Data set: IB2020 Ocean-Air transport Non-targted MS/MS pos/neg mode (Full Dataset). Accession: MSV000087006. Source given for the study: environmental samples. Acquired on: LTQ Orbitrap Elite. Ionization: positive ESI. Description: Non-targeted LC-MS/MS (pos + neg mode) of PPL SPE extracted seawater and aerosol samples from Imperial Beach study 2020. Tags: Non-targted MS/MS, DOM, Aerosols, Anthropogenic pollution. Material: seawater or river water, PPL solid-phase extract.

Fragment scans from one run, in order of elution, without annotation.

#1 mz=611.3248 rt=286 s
(611.323, 100)

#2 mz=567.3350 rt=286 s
(567.334, 100)

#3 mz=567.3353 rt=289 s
(567.333, 100)

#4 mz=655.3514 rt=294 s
(655.348, 100)

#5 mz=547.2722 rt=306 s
(547.270, 100)

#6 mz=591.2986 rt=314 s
(479.247, 1)
(591.296, 100)

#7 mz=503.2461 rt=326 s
(349.182, 65)
(350.185, 10)
(503.244, 100)

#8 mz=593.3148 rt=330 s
(593.312, 100)

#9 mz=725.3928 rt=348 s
(725.390, 100)

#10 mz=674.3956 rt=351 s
(206.674, 95)
(294.570, 100)
(547.945, 98)

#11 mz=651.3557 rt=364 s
(651.354, 100)

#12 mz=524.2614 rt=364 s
(82.875, 7)
(100.956, 7)
(122.919, 8)
(184.072, 15)
(186.111, 19)
(215.105, 7)
(250.828, 8)
(263.198, 15)
(273.030, 8)
(273.184, 22)
(284.096, 8)
(291.194, 45)
(335.878, 7)
(362.653, 7)
(363.038, 8)
(365.231, 100)
(383.241, 81)
(427.187, 9)
(434.076, 8)
(462.801, 8)
(480.324, 14)
(485.492, 9)
(488.250, 69)

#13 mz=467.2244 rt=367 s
(467.223, 100)

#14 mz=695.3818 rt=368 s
(695.379, 100)

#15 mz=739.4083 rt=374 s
(739.405, 100)

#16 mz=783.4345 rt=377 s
(783.432, 100)

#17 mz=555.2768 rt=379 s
(555.276, 100)

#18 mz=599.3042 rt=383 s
(463.251, 1)
(599.302, 100)

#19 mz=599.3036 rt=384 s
(599.301, 100)

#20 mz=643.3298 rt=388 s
(507.276, 1)
(643.328, 100)

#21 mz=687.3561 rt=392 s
(687.354, 100)
(687.456, 3)

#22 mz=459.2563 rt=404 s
(89.059, 2)
(133.085, 2)
(387.234, 14)
(388.238, 2)
(459.255, 100)

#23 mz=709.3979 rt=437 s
(184.073, 1)
(709.396, 100)

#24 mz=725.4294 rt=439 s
(569.312, 33)
(570.316, 11)
(571.317, 3)
(725.427, 100)

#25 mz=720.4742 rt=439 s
(65.076, 64)
(90.126, 61)
(127.022, 59)
(167.844, 61)
(224.784, 61)
(230.871, 71)
(240.773, 67)
(333.678, 60)
(367.231, 58)
(380.421, 100)
(540.426, 69)
(584.603, 59)
(587.633, 64)
(607.511, 89)

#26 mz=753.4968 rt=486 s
(753.494, 100)
(753.613, 3)
(753.662, 3)

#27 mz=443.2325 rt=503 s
(89.059, 1)
(307.263, 1)
(443.232, 100)

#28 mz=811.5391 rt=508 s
(811.535, 100)
(811.664, 3)
(811.722, 3)

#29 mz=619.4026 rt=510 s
(184.073, 1)
(230.042, 1)
(619.401, 100)

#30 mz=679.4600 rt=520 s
(679.457, 100)
(679.557, 3)
(679.602, 3)

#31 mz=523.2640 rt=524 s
(86.096, 2)
(117.054, 34)
(133.100, 2)
(139.037, 5)
(176.992, 59)
(195.002, 100)
(217.104, 7)
(219.002, 6)
(235.033, 2)
(235.202, 2)
(251.029, 2)
(253.042, 1)
(269.039, 15)
(279.060, 5)
(293.037, 3)
(297.070, 3)
(311.257, 15)
(323.083, 1)
(329.267, 8)
(333.240, 5)
(351.249, 7)
(369.260, 52)
(413.204, 17)
(431.215, 29)
(443.324, 2)
(449.226, 19)
(487.237, 4)
(505.250, 8)

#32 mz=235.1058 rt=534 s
(111.053, 17)
(151.038, 46)
(152.042, 1)
(235.105, 100)

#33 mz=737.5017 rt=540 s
(737.498, 100)

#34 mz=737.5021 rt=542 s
(737.499, 100)
(737.613, 3)

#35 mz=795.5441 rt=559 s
(795.541, 100)

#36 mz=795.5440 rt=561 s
(795.541, 100)

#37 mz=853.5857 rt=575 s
(311.292, 2)
(853.582, 100)

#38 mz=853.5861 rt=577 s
(88.021, 1)
(115.137, 1)
(177.183, 1)
(184.074, 2)
(202.815, 1)
(311.294, 5)
(311.931, 1)
(312.298, 1)
(339.842, 1)
(434.514, 1)
(441.902, 1)
(679.815, 1)
(686.109, 1)
(821.674, 1)
(853.582, 100)

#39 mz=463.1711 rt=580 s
(81.070, 2)
(95.085, 2)
(107.085, 2)
(109.064, 2)
(109.101, 3)
(121.101, 2)
(123.080, 2)
(135.116, 2)
(137.096, 2)
(145.101, 2)
(149.095, 2)
(151.111, 2)
(159.116, 2)
(217.121, 2)
(379.101, 3)
(381.120, 2)
(395.095, 2)
(397.111, 10)
(399.126, 3)
(415.119, 2)
(417.137, 23)
(422.143, 7)
(435.148, 100)
(440.153, 63)
(445.283, 2)
(458.164, 51)
(459.180, 2)
(463.171, 10)

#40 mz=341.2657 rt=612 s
(340.393, 51)
(341.265, 100)
(341.395, 19)

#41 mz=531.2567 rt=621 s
(411.307, 3)
(412.311, 1)
(451.299, 1)
(531.256, 100)

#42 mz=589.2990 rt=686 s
(469.348, 3)
(470.352, 1)
(509.339, 1)
(589.297, 100)

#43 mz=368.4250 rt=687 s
(368.424, 100)

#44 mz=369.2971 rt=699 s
(368.424, 47)
(369.296, 100)
(369.426, 13)

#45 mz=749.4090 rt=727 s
(104.106, 1)
(182.844, 1)
(270.164, 1)
(299.366, 1)
(367.110, 1)
(385.176, 21)
(386.180, 18)
(387.175, 7)
(387.676, 1)
(388.184, 1)
(403.184, 1)
(472.095, 1)
(487.359, 2)
(488.364, 1)
(567.324, 2)
(629.457, 2)
(749.405, 100)

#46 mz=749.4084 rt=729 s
(65.099, 1)
(80.047, 1)
(96.854, 1)
(104.107, 2)
(283.909, 1)
(305.715, 1)
(311.294, 2)
(318.023, 1)
(336.915, 1)
(367.112, 4)
(385.177, 17)
(386.181, 12)
(387.175, 14)
(398.848, 1)
(403.189, 1)
(461.415, 1)
(487.357, 6)
(523.358, 4)
(531.962, 1)
(534.164, 1)
(534.540, 1)
(567.323, 7)
(618.516, 1)
(629.452, 2)
(749.406, 100)

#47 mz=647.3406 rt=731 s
(168.862, 1)
(421.004, 1)
(465.254, 1)
(527.391, 3)
(647.338, 100)

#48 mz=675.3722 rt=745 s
(555.420, 3)
(556.426, 1)
(675.370, 100)

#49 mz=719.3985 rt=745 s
(599.446, 3)
(600.454, 1)
(719.396, 100)

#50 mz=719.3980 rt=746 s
(599.446, 2)
(600.443, 1)
(719.395, 100)

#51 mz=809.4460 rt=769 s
(52.029, 1)
(57.037, 1)
(97.013, 1)
(152.845, 1)
(187.936, 1)
(230.992, 2)
(270.985, 23)
(273.006, 1)
(273.178, 9)
(288.992, 4)
(299.194, 10)
(329.026, 12)
(406.734, 1)
(416.406, 1)
(473.115, 1)
(479.292, 2)
(506.681, 1)
(555.218, 100)
(556.222, 7)
(581.234, 83)
(582.237, 5)
(691.737, 1)
(729.500, 1)
(809.440, 80)
